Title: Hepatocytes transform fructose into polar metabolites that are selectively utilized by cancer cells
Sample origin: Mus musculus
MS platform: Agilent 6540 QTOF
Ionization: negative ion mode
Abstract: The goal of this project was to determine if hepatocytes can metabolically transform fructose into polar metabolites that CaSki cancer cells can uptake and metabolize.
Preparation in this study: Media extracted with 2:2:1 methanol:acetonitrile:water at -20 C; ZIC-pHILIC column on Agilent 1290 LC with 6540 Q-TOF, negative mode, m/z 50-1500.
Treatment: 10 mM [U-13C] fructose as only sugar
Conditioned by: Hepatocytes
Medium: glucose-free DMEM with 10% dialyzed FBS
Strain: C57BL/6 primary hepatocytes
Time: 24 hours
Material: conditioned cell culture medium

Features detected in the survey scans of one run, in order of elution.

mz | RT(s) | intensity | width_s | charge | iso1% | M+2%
256.241 | 590 | 9.1e2 | 8 | - | - | -
176.848 | 590 | 6.3e2 | 13 | - | - | -
372.975 | 591 | 6.0e2 | 19 | - | - | -
299.974 | 591 | 5.7e2 | 6 | - | - | -
189.038 | 592 | 1.5e3 | 22 | - | - | -
350.925 | 592 | 1.3e3 | 5 | - | - | -
257.943 | 592 | 8.0e2 | 20 | - | - | -
544.971 | 592 | 6.9e2 | 54 | - | - | -
208.940 | 592 | 6.3e2 | 9 | - | - | -
172.961 | 593 | 2.0e3 | 16 | - | - | -
205.070 | 593 | 9.4e2 | 12 | - | - | -
58.031 | 593 | 6.9e2 | 42 | - | - | -
237.130 | 593 | 6.6e2 | 7 | - | - | -
171.004 | 594 | 1.9e3 | 16 | - | - | -
138.992 | 594 | 1.8e3 | 5 | - | - | -
214.050 | 594 | 8.4e2 | 9 | - | - | -
683.274 | 594 | 5.9e2 | 24 | 1 | 54 | -
262.957 | 595 | 1.5e3 | 38 | 1 | 22 | -
111.004 | 596 | 7.0e2 | 15 | - | - | -
59.014 | 597 | 1.6e3 | 14 | - | - | -
158.955 | 597 | 7.9e2 | 9 | - | - | -
134.866 | 597 | 7.7e2 | 12 | - | - | -
199.057 | 597 | 7.5e2 | 7 | - | - | -
252.938 | 597 | 7.5e2 | 14 | - | - | -
390.987 | 597 | 6.4e2 | 28 | - | - | -
341.114 | 597 | 5.9e2 | 6 | - | - | -
104.002 | 598 | 1.1e3 | 120 | - | - | -
338.972 | 598 | 9.3e2 | 8 | - | - | -
234.925 | 598 | 9.0e2 | 10 | - | - | -
161.008 | 598 | 8.3e2 | 17 | - | - | -
140.985 | 599 | 1.2e3 | 11 | - | - | -
388.971 | 599 | 1.1e3 | 26 | - | - | -
282.988 | 599 | 8.3e2 | 13 | - | - | -
272.982 | 599 | 7.3e2 | 9 | - | - | -
274.107 | 600 | 2.0e3 | 9 | - | - | -
264.086 | 600 | 9.9e2 | 5 | - | - | -
488.964 | 600 | 9.1e2 | 19 | - | - | -
256.075 | 600 | 7.9e2 | 9 | - | - | -
234.008 | 601 | 1.4e3 | 10 | - | - | -
196.071 | 601 | 1.1e3 | 7 | - | - | -
